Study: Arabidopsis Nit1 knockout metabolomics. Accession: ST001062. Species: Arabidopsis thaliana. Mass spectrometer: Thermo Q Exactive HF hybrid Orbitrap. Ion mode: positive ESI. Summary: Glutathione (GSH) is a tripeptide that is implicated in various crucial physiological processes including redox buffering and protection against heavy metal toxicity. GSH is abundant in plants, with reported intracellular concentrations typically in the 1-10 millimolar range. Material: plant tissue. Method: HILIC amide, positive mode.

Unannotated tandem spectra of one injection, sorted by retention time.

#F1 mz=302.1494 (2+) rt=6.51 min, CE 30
1. [59.073, 5]
2. [60.081, 4]
3. [140.071, 5]
4. [166.044, 12]
5. [181.050, 8]
6. [195.581, 13]
7. [225.076, 49]
8. [261.076, 49]
9. [262.080, 5]
10. [272.613, 100]
11. [273.114, 21]
12. [302.150, 80]
13. [320.149, 5]

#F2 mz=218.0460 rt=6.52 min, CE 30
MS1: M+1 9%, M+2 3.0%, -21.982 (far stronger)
1. [114.091, 2]
2. [218.046, 100]

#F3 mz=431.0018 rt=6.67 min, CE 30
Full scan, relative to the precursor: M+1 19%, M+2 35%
1. [84.911, 100]

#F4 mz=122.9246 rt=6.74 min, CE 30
1. [78.870, 52]
2. [80.050, 100]

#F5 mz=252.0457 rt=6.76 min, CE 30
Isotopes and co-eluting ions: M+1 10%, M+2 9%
1. [50.438, 43]
2. [67.145, 49]
3. [78.722, 43]
4. [102.710, 46]
5. [105.034, 100]
6. [120.474, 53]
7. [124.459, 51]
8. [239.707, 50]

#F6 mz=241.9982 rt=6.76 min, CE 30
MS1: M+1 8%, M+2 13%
1. [60.497, 1]
2. [215.357, 1]
3. [241.998, 100]

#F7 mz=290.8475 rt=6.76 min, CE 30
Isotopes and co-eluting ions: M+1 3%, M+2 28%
1. [122.925, 100]
2. [206.886, 9]

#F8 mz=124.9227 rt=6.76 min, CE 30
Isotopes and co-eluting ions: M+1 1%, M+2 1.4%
1. [81.045, 100]
2. [82.065, 19]

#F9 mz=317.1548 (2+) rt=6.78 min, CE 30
1. [59.073, 10]
2. [73.028, 13]
3. [104.107, 38]
4. [113.023, 9]
5. [174.576, 16]
6. [185.044, 5]
7. [225.076, 30]
8. [244.118, 7]
9. [271.097, 6]
10. [287.618, 91]
11. [288.119, 16]
12. [291.086, 21]
13. [315.087, 6]
14. [317.155, 100]
15. [330.110, 12]
16. [331.117, 12]
17. [350.160, 5]
18. [443.134, 10]

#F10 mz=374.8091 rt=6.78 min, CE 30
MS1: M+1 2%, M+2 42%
1. [122.925, 100]
2. [206.886, 36]

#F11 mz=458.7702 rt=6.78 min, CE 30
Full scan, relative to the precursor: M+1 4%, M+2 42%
1. [122.925, 100]
2. [206.886, 58]
3. [290.847, 7]

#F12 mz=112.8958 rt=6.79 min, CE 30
1. [70.065, 59]
2. [96.081, 93]
3. [104.857, 6]
4. [112.896, 100]

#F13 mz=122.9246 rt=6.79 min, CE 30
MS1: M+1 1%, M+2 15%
1. [51.953, 87]
2. [52.096, 100]
3. [61.450, 97]
4. [75.101, 87]
5. [96.158, 96]

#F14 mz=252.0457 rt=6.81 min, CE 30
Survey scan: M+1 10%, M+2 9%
1. [64.808, 52]
2. [104.086, 46]
3. [168.259, 58]
4. [217.590, 78]
5. [217.611, 100]
6. [233.382, 53]

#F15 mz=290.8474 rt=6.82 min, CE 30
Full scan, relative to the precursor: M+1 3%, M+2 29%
1. [122.925, 100]
2. [206.886, 9]

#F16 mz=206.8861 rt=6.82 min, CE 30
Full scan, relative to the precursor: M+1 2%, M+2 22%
1. [122.925, 100]

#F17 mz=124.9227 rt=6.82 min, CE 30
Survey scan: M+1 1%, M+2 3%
1. [60.787, 100]
2. [89.406, 91]

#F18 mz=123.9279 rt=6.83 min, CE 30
1. [77.082, 58]
2. [83.060, 64]
3. [96.045, 100]

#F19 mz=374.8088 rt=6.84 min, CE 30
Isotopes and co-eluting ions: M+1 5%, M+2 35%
1. [122.925, 100]
2. [206.886, 42]

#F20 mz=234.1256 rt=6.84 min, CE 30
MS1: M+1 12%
1. [69.070, 19]
2. [170.101, 21]
3. [234.125, 100]

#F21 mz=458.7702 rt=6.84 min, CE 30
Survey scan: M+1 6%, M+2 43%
1. [122.924, 100]
2. [206.886, 53]
3. [290.847, 6]

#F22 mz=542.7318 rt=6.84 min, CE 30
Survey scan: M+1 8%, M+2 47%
1. [122.925, 100]
2. [206.886, 71]
3. [290.847, 26]

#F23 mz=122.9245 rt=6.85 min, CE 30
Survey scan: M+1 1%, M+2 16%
1. [50.963, 77]
2. [61.513, 92]
3. [64.234, 100]

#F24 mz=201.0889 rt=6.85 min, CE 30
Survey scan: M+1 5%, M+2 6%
1. [59.379, 100]
2. [73.304, 91]
3. [76.864, 95]
4. [100.207, 94]

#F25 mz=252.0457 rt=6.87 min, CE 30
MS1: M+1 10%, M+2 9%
1. [50.885, 23]
2. [52.343, 25]
3. [110.707, 33]
4. [118.693, 29]
5. [168.011, 25]
6. [217.690, 100]

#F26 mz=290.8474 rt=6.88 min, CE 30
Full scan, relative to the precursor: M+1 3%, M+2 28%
1. [122.925, 100]
2. [206.886, 9]

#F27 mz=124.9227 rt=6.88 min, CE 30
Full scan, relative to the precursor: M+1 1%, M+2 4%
1. [55.841, 77]
2. [63.004, 84]
3. [71.211, 100]
4. [75.834, 74]

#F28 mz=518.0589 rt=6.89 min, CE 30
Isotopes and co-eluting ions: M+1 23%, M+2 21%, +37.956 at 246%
1. [242.061, 7]
2. [276.049, 19]
3. [438.102, 100]

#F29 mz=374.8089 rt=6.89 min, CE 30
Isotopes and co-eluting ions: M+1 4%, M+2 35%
1. [122.925, 100]
2. [206.886, 40]

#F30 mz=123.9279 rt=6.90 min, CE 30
1. [54.034, 79]
2. [86.115, 100]

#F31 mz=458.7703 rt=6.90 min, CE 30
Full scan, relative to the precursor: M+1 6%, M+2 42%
1. [122.925, 100]
2. [206.886, 49]
3. [290.848, 5]

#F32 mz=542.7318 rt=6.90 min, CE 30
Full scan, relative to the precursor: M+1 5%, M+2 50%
1. [122.925, 100]
2. [206.886, 87]
3. [290.847, 32]

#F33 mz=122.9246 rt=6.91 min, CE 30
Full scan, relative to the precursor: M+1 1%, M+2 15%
1. [56.021, 100]
2. [69.420, 99]

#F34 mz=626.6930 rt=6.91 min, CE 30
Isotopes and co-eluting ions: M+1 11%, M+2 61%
1. [122.925, 100]
2. [206.886, 96]
3. [290.847, 65]

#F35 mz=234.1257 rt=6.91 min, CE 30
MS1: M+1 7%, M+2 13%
1. [69.070, 20]
2. [170.100, 26]
3. [234.126, 100]

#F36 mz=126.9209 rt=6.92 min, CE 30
1. [54.118, 88]
2. [72.305, 79]
3. [76.094, 84]
4. [83.073, 83]
5. [98.360, 100]

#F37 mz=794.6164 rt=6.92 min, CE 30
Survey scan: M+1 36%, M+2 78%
1. [122.925, 85]
2. [206.886, 100]
3. [290.848, 100]
4. [374.808, 9]
5. [458.770, 15]

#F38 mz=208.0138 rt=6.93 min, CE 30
1. [86.060, 5]
2. [122.925, 100]
3. [123.928, 98]
4. [208.014, 12]

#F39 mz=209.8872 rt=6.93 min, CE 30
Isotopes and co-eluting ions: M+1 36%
1. [124.923, 100]
2. [126.921, 45]

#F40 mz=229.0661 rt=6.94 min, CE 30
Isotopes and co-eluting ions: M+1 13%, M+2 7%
1. [60.051, 11]
2. [70.065, 10]
3. [77.049, 11]
4. [116.071, 18]
5. [229.066, 100]

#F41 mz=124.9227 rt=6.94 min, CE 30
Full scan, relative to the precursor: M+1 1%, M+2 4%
1. [52.156, 93]
2. [66.491, 100]
3. [75.052, 93]
4. [93.806, 92]
5. [93.812, 84]
6. [97.586, 90]

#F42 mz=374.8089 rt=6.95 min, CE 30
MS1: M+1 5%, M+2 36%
1. [122.925, 100]
2. [206.886, 38]

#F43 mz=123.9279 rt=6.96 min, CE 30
1. [66.069, 100]

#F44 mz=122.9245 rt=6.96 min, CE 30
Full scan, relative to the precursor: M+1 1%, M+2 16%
1. [55.767, 96]
2. [77.538, 84]
3. [102.010, 100]

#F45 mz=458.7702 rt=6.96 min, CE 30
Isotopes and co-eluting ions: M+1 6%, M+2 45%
1. [122.925, 100]
2. [206.886, 60]
3. [290.847, 6]

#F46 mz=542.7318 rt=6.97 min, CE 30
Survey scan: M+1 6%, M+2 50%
1. [122.925, 100]
2. [206.886, 77]
3. [290.847, 25]

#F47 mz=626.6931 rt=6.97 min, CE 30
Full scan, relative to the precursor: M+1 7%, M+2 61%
1. [122.925, 100]
2. [206.886, 98]
3. [290.847, 64]

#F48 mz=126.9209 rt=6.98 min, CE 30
1. [66.115, 20]
2. [68.129, 100]
3. [79.848, 15]
4. [96.303, 16]

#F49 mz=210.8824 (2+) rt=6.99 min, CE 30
1. [124.923, 100]
2. [126.920, 46]

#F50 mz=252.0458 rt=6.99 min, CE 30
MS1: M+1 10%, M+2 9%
1. [58.904, 55]
2. [84.010, 56]
3. [146.165, 51]
4. [217.831, 100]

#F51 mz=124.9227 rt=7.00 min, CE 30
1. [57.326, 60]
2. [64.820, 66]
3. [82.065, 100]
4. [96.563, 63]
5. [117.823, 62]

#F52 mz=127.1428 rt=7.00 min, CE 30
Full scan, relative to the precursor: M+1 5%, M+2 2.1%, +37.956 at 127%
1. [66.116, 7]
2. [68.130, 18]
3. [127.143, 100]

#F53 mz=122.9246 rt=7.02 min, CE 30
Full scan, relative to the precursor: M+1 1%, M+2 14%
1. [88.563, 100]

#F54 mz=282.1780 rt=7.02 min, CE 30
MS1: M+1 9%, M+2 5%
1. [156.042, 94]
2. [165.099, 100]

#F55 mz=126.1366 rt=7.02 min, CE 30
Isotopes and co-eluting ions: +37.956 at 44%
1. [65.109, 6]
2. [66.115, 3]
3. [67.123, 19]
4. [68.130, 2]
5. [126.137, 100]

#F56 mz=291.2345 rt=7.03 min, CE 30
1. [122.925, 81]
2. [165.099, 100]
3. [206.886, 7]

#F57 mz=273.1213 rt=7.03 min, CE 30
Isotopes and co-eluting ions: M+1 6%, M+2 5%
1. [156.042, 100]

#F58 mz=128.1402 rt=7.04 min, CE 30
1. [66.115, 33]
2. [67.119, 36]
3. [68.130, 80]
4. [69.133, 100]

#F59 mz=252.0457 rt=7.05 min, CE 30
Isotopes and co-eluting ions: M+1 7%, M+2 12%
1. [55.755, 56]
2. [86.823, 62]
3. [122.295, 63]
4. [217.841, 100]

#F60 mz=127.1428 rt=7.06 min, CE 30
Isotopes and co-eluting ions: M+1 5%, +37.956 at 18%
1. [66.116, 7]
2. [68.130, 17]
3. [127.143, 100]
